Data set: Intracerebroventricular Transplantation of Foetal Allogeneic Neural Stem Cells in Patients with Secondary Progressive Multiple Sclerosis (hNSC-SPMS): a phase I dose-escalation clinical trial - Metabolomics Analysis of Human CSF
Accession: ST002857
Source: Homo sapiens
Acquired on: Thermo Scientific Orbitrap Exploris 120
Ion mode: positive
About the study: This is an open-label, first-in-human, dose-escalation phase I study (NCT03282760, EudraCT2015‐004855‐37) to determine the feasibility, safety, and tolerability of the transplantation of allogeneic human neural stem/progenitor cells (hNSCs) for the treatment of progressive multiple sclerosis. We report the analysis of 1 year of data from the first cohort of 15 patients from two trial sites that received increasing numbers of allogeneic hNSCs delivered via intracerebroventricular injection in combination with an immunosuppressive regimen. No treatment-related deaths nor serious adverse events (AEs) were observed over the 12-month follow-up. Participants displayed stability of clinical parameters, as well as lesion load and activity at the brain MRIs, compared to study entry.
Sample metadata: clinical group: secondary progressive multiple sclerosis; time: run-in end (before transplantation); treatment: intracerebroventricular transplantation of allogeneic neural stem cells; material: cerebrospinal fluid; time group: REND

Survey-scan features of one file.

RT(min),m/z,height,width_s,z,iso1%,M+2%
4.23,100.0395,6.5e4,6,-,-,-
4.23,155.9873,6.4e4,8,-,-,-
4.23,596.1559,6.2e4,10,-,-,-
4.23,359.8189,5.1e4,3,-,-,-
4.23,224.1281,5.1e4,5,-,-,-
4.23,597.1351,4.5e4,4,-,-,-
4.23,704.2121,7.1e4,4,-,-,-
4.23,234.6336,5.8e4,8,-,-,-
4.24,115.9642,4.7e5,7,-,-,-
4.24,160.9717,4.9e4,10,-,-,-
4.24,119.5356,5.0e4,9,-,-,-
4.24,257.2669,4.5e4,5,-,-,-
4.24,181.9958,9.3e4,4,-,-,-
4.24,113.0711,6.1e4,8,-,-,-
4.24,170.1175,4.7e4,2,-,-,-
4.25,156.9906,3.3e5,2,-,-,-
4.25,112.5197,1.5e5,7,-,-,-
4.25,404.8165,4.7e4,11,-,-,-
4.25,114.0169,8.6e4,6,-,-,-
4.25,98.0602,5.2e4,10,-,-,-
4.26,103.0086,5.5e4,4,-,-,-
4.26,258.8861,4.5e4,4,-,-,-
4.27,90.5071,6.2e5,3,-,-,-
4.27,482.1542,6.3e4,5,-,-,-
4.27,160.9714,5.6e4,10,-,-,-
4.27,119.0295,1.8e5,6,-,-,-
4.27,67.9958,6.4e4,4,-,-,-
4.27,128.9712,4.8e4,5,-,-,-
4.28,111.5302,6.9e4,33,-,-,-
4.28,333.2907,5.4e4,6,-,-,-
4.28,114.0171,5.2e4,2,-,-,-
4.28,509.1892,5.0e4,6,-,-,-
4.29,156.9906,3.2e5,2,-,-,-
4.29,115.0170,5.5e4,9,-,-,-
4.29,100.1123,5.0e4,12,-,-,-
4.29,127.0755,4.6e4,7,-,-,-
4.30,539.1472,5.4e4,25,-,-,-
4.30,156.9757,4.9e4,2,-,-,-
4.31,68.9935,7.3e5,4,-,-,-
4.31,90.5070,5.9e5,1,-,-,-
4.31,181.9958,8.7e4,4,-,-,-
4.31,411.0939,5.6e4,19,-,-,-
4.31,704.2125,5.5e4,4,-,-,-
4.31,584.2051,5.9e4,28,-,-,-
4.31,334.0467,4.8e4,3,-,-,-
4.31,122.9639,4.7e4,7,-,-,-
4.32,98.0162,9.8e4,1,-,-,-
4.32,149.9404,6.1e4,11,-,-,-
4.32,138.4800,5.6e4,8,-,-,-
4.32,92.5035,4.9e4,3,-,-,-
4.32,149.9559,6.0e4,2,-,-,-
4.32,114.0168,5.8e4,8,-,-,-
4.33,98.0148,2.1e5,3,-,-,-
4.33,113.0295,9.3e4,4,-,-,-
4.33,224.1282,4.6e4,2,-,-,-
4.34,90.5071,5.7e5,6,-,-,-
4.34,171.9590,4.6e4,3,-,-,-
4.34,130.9046,6.1e4,9,-,-,-
4.35,503.1078,5.1e4,5,-,-,-
4.35,125.5296,4.6e4,3,-,-,-
4.35,99.5142,1.1e5,4,-,-,-
4.35,385.3466,6.0e4,16,-,-,-
4.36,156.9906,2.4e5,14,-,-,-
4.36,101.0118,8.5e4,5,-,-,-
4.36,120.5257,7.0e4,14,-,-,-
4.36,704.2120,5.9e4,2,-,-,-
4.36,78.5003,5.5e4,14,-,-,-
4.36,104.0708,5.4e4,10,-,-,-
4.36,72.9372,4.8e4,9,-,-,-
4.37,73.0465,5.3e4,4,-,-,-
4.37,94.5459,4.5e4,7,-,-,-
4.37,300.5552,4.7e4,6,-,-,-
4.37,177.9796,4.9e4,5,-,-,-
4.38,181.9958,6.6e4,3,-,-,-
4.38,115.0172,5.2e4,5,-,-,-
4.38,254.2196,5.0e4,6,-,-,-
4.39,509.1893,5.7e4,15,-,-,-
4.40,333.5475,5.3e4,15,-,-,-
4.40,259.5286,4.8e4,2,-,-,-
4.40,68.9935,7.6e5,5,-,-,-
4.40,99.5143,1.1e5,3,-,-,-
4.40,74.0601,6.1e4,19,-,-,-
4.40,101.0117,6.0e4,3,-,-,-
4.40,160.9714,5.0e4,11,-,-,-
4.41,98.0146,2.3e5,2,-,-,-
4.41,657.2275,4.9e4,29,-,-,-
4.41,119.0294,1.2e5,5,-,-,-
4.41,87.5056,4.7e4,2,-,-,-
4.43,99.5144,9.1e4,2,-,-,-
4.43,704.2122,4.8e4,16,-,-,-
4.43,90.5070,4.7e5,1,-,-,-
4.43,115.9642,2.9e5,2,-,-,-
4.44,109.5155,6.3e4,9,-,-,-
4.45,119.0294,1.1e5,1,-,-,-
4.45,112.5197,9.7e4,4,-,-,-
4.45,110.5417,5.9e4,5,-,-,-
4.45,142.0863,4.8e4,11,-,-,-
4.45,68.9935,5.9e5,1,-,-,-
4.45,99.5149,7.1e4,3,-,-,-
4.45,83.0856,5.0e4,2,-,-,-
4.46,138.4800,5.3e4,8,-,-,-
4.46,127.9795,4.8e4,13,-,-,-
4.46,97.9690,4.5e4,3,-,-,-
4.47,119.0294,1.3e5,1,-,-,-
4.47,156.0422,5.4e4,1,-,-,-
4.47,393.0882,4.6e4,3,-,-,-
4.47,68.9935,7.1e5,4,-,-,-
4.47,160.9721,5.8e4,8,-,-,-
4.48,73.0465,4.8e4,8,-,-,-
4.48,170.0811,4.5e4,6,-,-,-
4.48,98.0162,9.9e4,4,-,-,-
4.48,181.9959,6.4e4,6,-,-,-
4.49,235.9598,4.6e4,2,-,-,-
4.49,112.5198,8.7e4,10,-,-,-
4.49,170.1175,4.7e4,12,-,-,-
4.50,119.0295,1.1e5,8,-,-,-
4.51,130.5334,5.2e4,2,-,-,-
4.51,128.0425,5.0e4,3,-,-,-
4.51,87.5058,5.0e4,8,-,-,-
4.51,90.5071,5.4e5,1,-,-,-
4.51,99.5150,7.2e4,3,-,-,-
4.51,91.0088,5.4e4,2,-,-,-
4.52,93.5040,4.7e4,4,-,-,-
4.52,257.2475,4.5e4,8,-,-,-
4.52,370.3550,5.0e4,19,-,-,-
4.53,111.0442,4.7e4,3,-,-,-
4.53,297.0368,4.5e4,12,-,-,-
4.55,98.0161,8.6e4,2,-,-,-
4.55,138.4800,4.8e4,7,-,-,-
4.56,90.5071,4.9e5,5,-,-,-
4.57,115.9642,2.3e5,4,-,-,-
4.58,560.1322,4.9e4,9,-,-,-
4.58,90.5071,4.8e5,2,-,-,-
4.58,249.9390,4.9e4,6,-,-,-
4.58,431.0681,4.9e4,20,-,-,-
4.58,535.1705,4.5e4,4,-,-,-
4.59,298.0862,4.5e4,6,-,-,-
4.59,373.0809,4.6e4,27,-,-,-
4.61,98.0162,8.3e4,3,-,-,-
4.61,73.0465,6.0e4,19,-,-,-
4.61,113.0347,4.5e4,4,-,-,-
4.62,113.0295,6.2e4,8,-,-,-
4.62,239.1490,4.8e4,7,-,-,-
4.64,119.0294,9.6e4,2,-,-,-
4.64,503.1080,5.2e4,17,-,-,-
4.64,110.5417,4.7e4,19,-,-,-
4.65,125.5357,5.7e4,9,-,-,-
4.65,87.5057,6.9e4,3,-,-,-
4.66,119.0294,9.6e4,2,-,-,-
4.66,91.0088,4.6e4,2,-,-,-
4.66,129.0660,4.7e4,8,-,-,-
4.67,98.0161,8.0e4,3,-,-,-
4.67,67.9958,4.7e4,3,-,-,-
4.68,85.0285,5.3e4,22,-,-,-
4.69,535.1706,5.6e4,11,-,-,-
4.69,509.1890,5.4e4,7,-,-,-
4.69,657.2274,4.9e4,16,-,-,-
4.69,78.5003,4.8e4,2,-,-,-
4.70,101.0600,5.9e4,3,-,-,-
4.70,114.5258,4.6e4,2,-,-,-
4.72,102.5088,5.8e4,6,-,-,-
4.73,87.5054,6.4e4,4,-,-,-
4.73,467.1249,4.6e4,8,-,-,-
4.74,69.0698,5.0e4,6,-,-,-
4.74,296.5380,4.5e4,12,-,-,-
4.75,101.0118,7.6e4,9,-,-,-
4.75,99.5151,6.8e4,3,-,-,-
4.75,113.0293,4.9e4,2,-,-,-
4.75,156.0655,4.8e4,11,-,-,-
4.75,98.0160,9.1e4,2,-,-,-
4.75,78.4999,5.7e4,2,-,-,-
4.75,112.5197,4.9e4,7,-,-,-
4.76,539.1470,4.5e4,2,-,-,-
4.77,98.0162,7.2e4,2,-,-,-
4.78,179.4932,4.6e4,15,-,-,-
4.79,87.5056,6.6e4,5,-,-,-
4.80,125.5356,4.8e4,5,-,-,-
4.82,90.5071,4.0e5,2,-,-,-
4.83,98.0161,7.1e4,2,-,-,-
4.83,101.0600,6.0e4,4,-,-,-
4.85,102.5088,4.9e4,1,-,-,-
4.86,87.5058,6.5e4,5,-,-,-
4.87,119.0295,8.0e4,4,-,-,-
4.87,92.5036,5.2e4,3,-,-,-
4.87,112.0395,4.5e4,4,-,-,-
4.88,78.5004,4.8e4,2,-,-,-
4.89,98.0162,7.3e4,5,-,-,-
4.91,87.5055,5.7e4,4,-,-,-
4.91,102.5087,4.5e4,1,-,-,-
4.91,91.0277,4.8e4,2,-,-,-
4.93,393.0880,4.5e4,4,-,-,-
4.94,121.0649,4.5e5,39,-,-,-
4.95,98.0160,6.9e4,2,-,-,-
4.95,181.9959,6.5e4,8,-,-,-
4.95,90.5071,4.2e5,2,-,-,-
4.98,584.2053,4.5e4,3,-,-,-
